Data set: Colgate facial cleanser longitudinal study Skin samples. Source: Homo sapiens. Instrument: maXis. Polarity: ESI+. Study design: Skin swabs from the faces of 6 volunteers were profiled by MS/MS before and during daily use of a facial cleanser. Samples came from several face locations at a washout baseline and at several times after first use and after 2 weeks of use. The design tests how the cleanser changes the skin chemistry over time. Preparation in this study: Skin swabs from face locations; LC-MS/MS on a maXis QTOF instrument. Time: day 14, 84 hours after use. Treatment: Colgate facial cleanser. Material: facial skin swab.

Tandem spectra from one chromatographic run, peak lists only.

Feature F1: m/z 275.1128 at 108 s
top, 50-100%	275.111
mid, 4-15%	86.103 99.044 153.061 175.104 179.107 183.123 198.123 251.028 257.150

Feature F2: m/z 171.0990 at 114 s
top, 50-100%	171.096
high, 15-50%	95.082 148.933
mid, 4-15%	154.926

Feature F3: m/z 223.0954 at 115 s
top, 50-100%	223.097
high, 15-50%	83.085 153.130 156.117 174.077 177.973 192.990 199.065 205.107
mid, 4-15%	181.134

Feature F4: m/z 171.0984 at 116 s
top, 50-100%	171.101
mid, 4-15%	88.949

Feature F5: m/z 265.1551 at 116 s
top, 50-100%	120.084 166.087
high, 15-50%	85.101 188.071 193.154 209.077 220.111 220.153 225.032 238.041

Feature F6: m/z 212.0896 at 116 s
top, 50-100%	212.087
high, 15-50%	95.087 143.991 162.007 175.148 177.093 177.172
mid, 4-15%	165.088 179.024

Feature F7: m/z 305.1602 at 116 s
top, 50-100%	137.060 168.105 175.112 188.082 253.138 265.143 282.010 289.127
high, 15-50%	244.161 301.153

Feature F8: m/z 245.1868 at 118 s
top, 50-100%	245.189
high, 15-50%	227.094
mid, 4-15%	86.096 124.090 132.032 157.115 167.107 190.107 193.124 243.237

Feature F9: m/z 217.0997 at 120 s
top, 50-100%	217.103
high, 15-50%	81.032 113.087 139.080 183.097 201.111
mid, 4-15%	123.117 203.034

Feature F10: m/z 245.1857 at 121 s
top, 50-100%	245.183
high, 15-50%	132.097 217.145
mid, 4-15%	86.095 124.092 150.101 187.095 194.125 199.175 223.915

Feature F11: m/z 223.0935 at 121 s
top, 50-100%	223.090
mid, 4-15%	95.084 109.100 139.011 165.058 190.960

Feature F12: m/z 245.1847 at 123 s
top, 50-100%	245.182
high, 15-50%	86.098
mid, 4-15%	85.027 132.028 156.978 176.109 182.083 199.182 226.032

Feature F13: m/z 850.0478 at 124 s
top, 50-100%	807.999
high, 15-50%	808.997 850.052
mid, 4-15%	299.927 319.929 348.981 543.959 563.975 675.973 676.976

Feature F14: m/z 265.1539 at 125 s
top, 50-100%	112.120 116.073 117.071 130.052 154.084 247.093 247.126 248.100
high, 15-50%	166.074 217.120

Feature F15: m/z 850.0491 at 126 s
top, 50-100%	808.000
high, 15-50%	809.003 850.043
mid, 4-15%	173.981 319.175 319.932 543.963 675.972 676.013 695.981

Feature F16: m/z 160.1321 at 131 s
top, 50-100%	160.131
mid, 4-15%	141.097

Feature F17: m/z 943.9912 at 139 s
top, 50-100%	943.996
high, 15-50%	218.004
mid, 4-15%	250.118 266.086 288.104 423.141 468.186 605.237 775.028 776.669

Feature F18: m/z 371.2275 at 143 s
top, 50-100%	133.085 371.225
high, 15-50%	132.099 177.110 181.130 184.071 228.054 241.084 327.204 369.193

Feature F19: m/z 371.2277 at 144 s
top, 50-100%	133.088 177.111 222.110 267.190
high, 15-50%	89.053 102.039 129.058 231.065 263.157 355.197

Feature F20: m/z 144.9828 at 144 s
top, 50-100%	121.965 144.981
high, 15-50%	131.959
mid, 4-15%	120.960

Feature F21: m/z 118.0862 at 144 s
top, 50-100%	118.086
high, 15-50%	100.039

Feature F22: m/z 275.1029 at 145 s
top, 50-100%	159.092 202.084 275.100
high, 15-50%	161.099 184.079
mid, 4-15%	160.092 185.082 203.088 240.069 258.137

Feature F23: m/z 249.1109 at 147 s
top, 50-100%	112.986 136.075 172.050 181.047 187.075 193.083 195.134 205.079 231.105 240.059

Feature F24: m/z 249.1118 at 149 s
top, 50-100%	249.114
mid, 4-15%	86.095 107.048 123.112 185.076 187.071 189.090 192.112 227.099 231.095

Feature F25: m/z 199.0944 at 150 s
top, 50-100%	199.091
mid, 4-15%	141.053

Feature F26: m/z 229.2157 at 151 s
top, 50-100%	89.056 100.086 123.116 141.115 158.983 175.079 183.098 184.930 210.196 212.099

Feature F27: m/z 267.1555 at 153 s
top, 50-100%	267.159
high, 15-50%	249.111
mid, 4-15%	121.066 165.173 187.071 187.106 199.098 219.097 231.137 250.116

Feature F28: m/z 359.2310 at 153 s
top, 50-100%	201.128 229.122
high, 15-50%	129.101 159.115 197.128 217.082 245.123 253.083 257.240 273.112

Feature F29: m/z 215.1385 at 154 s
top, 50-100%	154.122 172.131 215.142
high, 15-50%	113.058 197.126
mid, 4-15%	93.069 151.936 173.138 211.009 213.182

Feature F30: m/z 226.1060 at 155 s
top, 50-100%	226.105
mid, 4-15%	97.062 127.072 151.111 153.129 167.069 169.087 176.031 185.011 189.143

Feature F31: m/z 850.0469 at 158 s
top, 50-100%	808.000
high, 15-50%	850.042
mid, 4-15%	228.902 245.929 359.947 440.009 605.228 675.992 808.994 809.028

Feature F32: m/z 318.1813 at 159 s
top, 50-100%	86.092 129.054 159.091 159.114 188.068 203.136 205.094 241.003 249.117 283.184

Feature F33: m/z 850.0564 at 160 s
top, 50-100%	807.998
high, 15-50%	809.010 850.048
mid, 4-15%	247.926 267.031 359.938 563.976 605.226 655.984 675.968

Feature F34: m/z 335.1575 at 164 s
top, 50-100%	335.154
high, 15-50%	91.058 120.081 149.059 157.077 199.145 215.134 223.107 263.068 311.181

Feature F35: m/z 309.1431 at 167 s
top, 50-100%	309.145
mid, 4-15%	116.069 139.048 192.009 231.140 249.157 263.223 275.165 291.200 307.148

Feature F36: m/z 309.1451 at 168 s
top, 50-100%	309.142
high, 15-50%	307.149
mid, 4-15%	95.088 107.081 128.062 134.079 191.090 191.142 249.143 250.178

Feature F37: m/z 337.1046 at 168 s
top, 50-100%	337.103
high, 15-50%	143.115
mid, 4-15%	111.075 191.111 279.126 303.143 309.137 310.115 327.119 335.158

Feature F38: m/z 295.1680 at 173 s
top, 50-100%	159.080 177.124 181.042 194.115 237.077 256.123
high, 15-50%	141.094 217.137 237.031 238.109

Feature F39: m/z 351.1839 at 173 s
top, 50-100%	124.123 141.094 175.089 203.092 204.104 207.100 241.119 327.165 332.147 349.169

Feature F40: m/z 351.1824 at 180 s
top, 50-100%	159.093 351.179
high, 15-50%	158.997 170.105 283.152 297.114 311.182 316.069 335.144 349.161

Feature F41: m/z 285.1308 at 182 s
top, 50-100%	285.127
high, 15-50%	99.043 105.071 109.098 165.091 243.235 244.229 267.160 268.225 283.171

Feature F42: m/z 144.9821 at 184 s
top, 50-100%	144.981
high, 15-50%	115.961 117.067 121.969
mid, 4-15%	131.960

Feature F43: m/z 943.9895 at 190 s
top, 50-100%	943.999
high, 15-50%	250.051 267.150 597.914 617.239 882.146
mid, 4-15%	231.050 619.071 682.206 701.271

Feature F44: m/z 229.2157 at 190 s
top, 50-100%	110.104 186.145
high, 15-50%	97.103 123.077 154.130 163.149 182.113 184.104 187.176 209.981

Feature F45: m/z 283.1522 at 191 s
top, 50-100%	283.150
mid, 4-15%	115.075 143.111 185.158 198.151 215.074 223.206 225.084 225.226 281.089

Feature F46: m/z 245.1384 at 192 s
top, 50-100%	245.142
high, 15-50%	98.061 121.098 198.188 205.135 210.154 227.134
mid, 4-15%	209.119

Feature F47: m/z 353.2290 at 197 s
top, 50-100%	353.227
high, 15-50%	114.100 201.110 247.180 253.185 297.149 324.025 335.178 351.181 351.215

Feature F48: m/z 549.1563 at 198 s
top, 50-100%	233.075 337.102 549.162
high, 15-50%	115.958 151.984 181.055 185.079 229.872 333.140 503.270

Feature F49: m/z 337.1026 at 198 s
top, 50-100%	337.100
high, 15-50%	335.186
mid, 4-15%	161.090 222.073 233.075 259.093 263.067 301.251 320.228 335.124

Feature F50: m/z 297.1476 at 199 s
top, 50-100%	279.139
high, 15-50%	109.099 147.115 211.077 241.195 255.232 257.251 258.250 279.197 280.146

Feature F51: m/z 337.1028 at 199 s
top, 50-100%	337.103
mid, 4-15%	147.093 196.107 199.096 209.079 252.094 276.257 329.202 335.208 335.282

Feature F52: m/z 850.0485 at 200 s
top, 50-100%	808.003
high, 15-50%	850.055
mid, 4-15%	215.968 299.945 319.939 411.942 471.973 675.974 809.000 825.046

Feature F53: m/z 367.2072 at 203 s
top, 50-100%	367.204
high, 15-50%	251.124 309.166 365.197
mid, 4-15%	123.043 199.131 233.113 252.130 293.133 365.135

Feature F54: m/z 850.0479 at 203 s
top, 50-100%	807.999
high, 15-50%	675.976 809.005 850.049
mid, 4-15%	272.073 411.936 523.946 564.974 676.987 811.292

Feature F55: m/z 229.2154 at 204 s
top, 50-100%	229.212
high, 15-50%	224.101

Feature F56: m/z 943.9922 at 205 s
top, 50-100%	943.987
mid, 4-15%	175.042 271.094 299.089 344.140 351.113 432.162 502.161 718.165 813.642

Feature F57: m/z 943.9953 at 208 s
top, 50-100%	943.995
mid, 4-15%	165.074 205.107 207.066 327.124 369.209 434.152 442.494 499.231 567.840

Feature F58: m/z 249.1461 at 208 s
top, 50-100%	107.050 124.115 150.002 176.987 189.110 233.114

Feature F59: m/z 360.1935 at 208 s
top, 50-100%	360.193
mid, 4-15%	107.087 133.084 171.111 181.047 199.026 199.148 207.103 242.122 342.182

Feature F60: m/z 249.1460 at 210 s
top, 50-100%	249.143
high, 15-50%	113.059 173.013 227.952 245.077
mid, 4-15%	97.099 115.958 120.937 205.895

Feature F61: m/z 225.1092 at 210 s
top, 50-100%	225.107
high, 15-50%	99.119 171.137 200.104
mid, 4-15%	135.115 159.946

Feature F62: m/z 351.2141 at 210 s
top, 50-100%	351.213
mid, 4-15%	143.003 151.032 185.087 196.056 275.189 333.197 335.209 349.169 349.200

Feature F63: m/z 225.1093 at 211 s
top, 50-100%	225.107
high, 15-50%	95.087
mid, 4-15%	93.071 97.098 209.152 223.253

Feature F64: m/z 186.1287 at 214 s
top, 50-100%	163.110 167.103 181.126 181.953 186.129
high, 15-50%	91.052 93.077 117.972 123.118 125.091

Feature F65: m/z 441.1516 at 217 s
top, 50-100%	441.156
high, 15-50%	150.057 183.107 205.089 439.229
mid, 4-15%	111.043 159.077 172.125 246.044 265.156

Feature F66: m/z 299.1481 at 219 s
top, 50-100%	299.148
high, 15-50%	186.958 257.250
mid, 4-15%	97.103 188.146 206.106 229.199 237.215 263.234 275.265

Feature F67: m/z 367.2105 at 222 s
top, 50-100%	365.195 367.207
high, 15-50%	117.092 167.072 176.135 209.150 232.105 291.154 327.109 365.126

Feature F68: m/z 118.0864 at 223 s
top, 50-100%	118.087
mid, 4-15%	117.071
low, 0-4%	118.198

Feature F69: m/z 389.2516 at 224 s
top, 50-100%	389.253
high, 15-50%	181.013
mid, 4-15%	146.105 181.053 251.162 297.116 346.206 369.261 387.181 387.233

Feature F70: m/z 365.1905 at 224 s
top, 50-100%	365.196
high, 15-50%	117.091 120.083 167.064 191.105 201.110 286.953 289.195 315.183 318.197

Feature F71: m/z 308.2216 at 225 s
top, 50-100%	233.157 290.205
high, 15-50%	113.092 188.143 201.129 227.161 251.240 262.224 263.110 303.182

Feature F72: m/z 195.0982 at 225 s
top, 50-100%	195.098
mid, 4-15%	97.989

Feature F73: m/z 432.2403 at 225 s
top, 50-100%	432.241
high, 15-50%	126.053 158.154 173.112 286.102 293.215 299.138 304.120
mid, 4-15%	316.756 353.019

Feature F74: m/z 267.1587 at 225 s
top, 50-100%	267.162
high, 15-50%	93.071 159.114 183.102 190.059 209.076 209.161 245.100
mid, 4-15%	207.061 251.198

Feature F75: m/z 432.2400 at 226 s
top, 50-100%	432.242
high, 15-50%	293.214
mid, 4-15%	140.114 240.109 241.115 249.096 286.110 304.111 311.219 415.249

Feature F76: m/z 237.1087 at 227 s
top, 50-100%	237.107
mid, 4-15%	109.104 111.115 195.136 199.978 214.077 219.151 231.012 235.169
low, 0-4%	199.147

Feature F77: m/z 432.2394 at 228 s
top, 50-100%	432.237
high, 15-50%	293.215 304.118
mid, 4-15%	160.114 240.107 241.114 258.111 294.220 304.003 414.232

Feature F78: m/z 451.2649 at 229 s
top, 50-100%	449.245 451.265
high, 15-50%	201.129 236.100 335.205
mid, 4-15%	141.127 316.234 349.166 375.186 393.222

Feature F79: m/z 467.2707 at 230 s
top, 50-100%	467.273
high, 15-50%	465.248
mid, 4-15%	116.075 138.053 223.131 277.085 331.227 423.228 449.266 450.241

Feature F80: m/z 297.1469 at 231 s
top, 50-100%	297.144
high, 15-50%	211.070 219.208 223.071 237.095 249.149 251.169 257.239 265.244 279.135

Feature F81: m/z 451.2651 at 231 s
top, 50-100%	451.267
high, 15-50%	109.065 113.059 244.138 264.168 449.233 449.279
mid, 4-15%	89.062 159.086 177.007

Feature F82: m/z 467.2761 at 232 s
top, 50-100%	467.274
mid, 4-15%	139.044 187.108 225.112 245.134 251.128 273.212 464.236 465.245 465.288

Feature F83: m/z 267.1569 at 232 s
top, 50-100%	267.155
high, 15-50%	97.100 161.060 247.204 265.143
mid, 4-15%	207.112 207.132 222.154

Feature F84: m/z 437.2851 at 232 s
top, 50-100%	437.284
high, 15-50%	233.075 435.272
mid, 4-15%	177.108 227.057 251.169 263.168 339.180 420.284 435.232

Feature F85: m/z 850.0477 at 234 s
top, 50-100%	808.007
high, 15-50%	675.970 809.010 850.044
mid, 4-15%	181.035 199.080 227.930 233.079 419.095 655.973

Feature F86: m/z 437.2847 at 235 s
top, 50-100%	435.273 437.289
high, 15-50%	110.067 165.089 220.142 223.205 255.153 372.221 419.274 435.194

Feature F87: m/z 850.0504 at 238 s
top, 50-100%	808.005
high, 15-50%	850.046
mid, 4-15%	319.945 349.957 432.943 543.895 563.968 675.971 677.012 808.996

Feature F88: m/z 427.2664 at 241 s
top, 50-100%	427.269
high, 15-50%	93.072 174.088 177.057 209.106 219.125 237.154 425.175 425.253
mid, 4-15%	213.145

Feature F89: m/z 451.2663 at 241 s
top, 50-100%	449.247 451.261
high, 15-50%	101.060 178.054 193.087 205.123 218.002 335.216 377.195 449.292

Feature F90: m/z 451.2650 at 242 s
top, 50-100%	451.271
high, 15-50%	335.174 449.252
mid, 4-15%	235.091 328.189 376.226 385.116 389.254 404.248 448.294

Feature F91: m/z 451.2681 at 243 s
top, 50-100%	451.267
high, 15-50%	335.178 449.251
mid, 4-15%	120.092 193.080 204.066 223.139 239.132 391.319 448.296

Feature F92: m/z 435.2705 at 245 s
top, 50-100%	435.269
high, 15-50%	433.266
mid, 4-15%	111.079 121.061 156.075 181.049 377.180 398.239 401.229 433.208

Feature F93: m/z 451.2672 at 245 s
top, 50-100%	451.267
high, 15-50%	309.165 449.253
mid, 4-15%	107.087 114.957 117.088 190.117 312.178 335.184 352.144

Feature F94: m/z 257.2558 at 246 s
top, 50-100%	212.200 257.258
high, 15-50%	163.080
mid, 4-15%	121.066 121.101 135.079 210.910 220.214 239.128 239.162

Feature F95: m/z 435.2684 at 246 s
top, 50-100%	435.269
mid, 4-15%	163.072 213.117 277.076 285.114 293.221 319.154 416.229 433.222 433.253

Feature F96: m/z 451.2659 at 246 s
top, 50-100%	449.257 451.261
high, 15-50%	106.075 139.055 279.151 309.166 313.074 335.176
mid, 4-15%	177.050 432.317

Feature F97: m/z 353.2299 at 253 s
top, 50-100%	353.227
high, 15-50%	343.226 351.209
mid, 4-15%	157.100 237.133 243.137 267.151 295.195 308.258 315.173

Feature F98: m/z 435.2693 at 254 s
top, 50-100%	435.269
high, 15-50%	291.189
mid, 4-15%	99.043 116.070 125.100 333.166 394.308 402.239 433.217 433.262

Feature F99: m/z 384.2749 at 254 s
top, 50-100%	384.276
high, 15-50%	99.082 105.073 223.167
mid, 4-15%	164.149 203.023 205.160 263.162 271.152 367.245

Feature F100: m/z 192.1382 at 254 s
top, 50-100%	192.138
mid, 4-15%	167.953

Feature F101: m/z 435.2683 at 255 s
top, 50-100%	435.268
high, 15-50%	109.061 151.074 153.060 181.152 208.072 415.236 418.159 433.222 433.252

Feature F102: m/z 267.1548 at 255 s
top, 50-100%	267.154
high, 15-50%	98.060 107.084 243.080
mid, 4-15%	119.084 123.070 212.038 228.189 242.092 249.182

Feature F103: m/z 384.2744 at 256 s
top, 50-100%	384.276
high, 15-50%	97.031 109.067 181.051 205.155 207.099 217.095 255.073 351.250 369.270

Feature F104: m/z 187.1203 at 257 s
top, 50-100%	187.123
high, 15-50%	159.099

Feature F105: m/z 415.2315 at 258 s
top, 50-100%	125.097 189.110 224.100 245.085 245.138 247.206 291.115 392.160 397.215
high, 15-50%	119.086

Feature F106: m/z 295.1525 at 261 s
top, 50-100%	295.148
high, 15-50%	157.124
mid, 4-15%	129.053 142.093 181.858 191.138 213.188 221.148 235.135 279.234

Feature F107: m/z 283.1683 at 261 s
top, 50-100%	107.053 283.166
high, 15-50%	89.057 95.086 97.091 108.051 127.079 179.175 189.125 225.222

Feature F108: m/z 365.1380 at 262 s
top, 50-100%	167.071 365.135
high, 15-50%	123.078 133.097 143.083 165.087 207.167 270.178 363.171 363.200

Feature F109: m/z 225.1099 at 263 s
top, 50-100%	225.106
high, 15-50%	93.070 181.121 209.152
mid, 4-15%	206.200

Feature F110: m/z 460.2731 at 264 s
top, 50-100%	321.240 460.272
high, 15-50%	167.102 213.119 251.165 288.166 356.326 380.279 443.250 458.272

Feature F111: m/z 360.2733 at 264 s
top, 50-100%	360.273
mid, 4-15%	109.104 164.079 167.063 176.081 193.123 199.146 263.089 343.200 346.258

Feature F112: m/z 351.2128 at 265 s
top, 50-100%	351.212
high, 15-50%	308.148 349.207
mid, 4-15%	95.083 187.155 209.154 281.178 311.184 315.214 335.212

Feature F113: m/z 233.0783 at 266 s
top, 50-100%	233.081
high, 15-50%	151.145 176.996
mid, 4-15%	171.133

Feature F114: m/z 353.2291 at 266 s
top, 50-100%	353.226
high, 15-50%	351.180 351.220
mid, 4-15%	110.072 111.083 167.101 196.116 257.144 289.190 335.207

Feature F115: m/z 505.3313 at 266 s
top, 50-100%	505.329
high, 15-50%	197.112 243.095 249.042 282.112 317.187 359.230 460.241 491.127 503.306

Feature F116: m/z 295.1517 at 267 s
top, 50-100%	295.149
high, 15-50%	101.064 203.090 237.213 250.141 276.210 278.220 289.166
mid, 4-15%	135.086 251.160

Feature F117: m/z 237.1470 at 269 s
top, 50-100%	237.147
high, 15-50%	123.117 178.123 179.128 219.208
mid, 4-15%	213.009 231.048

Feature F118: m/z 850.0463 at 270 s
top, 50-100%	808.003 850.052
high, 15-50%	675.983 809.014
mid, 4-15%	274.073 305.138 409.276 450.958 451.942 559.115
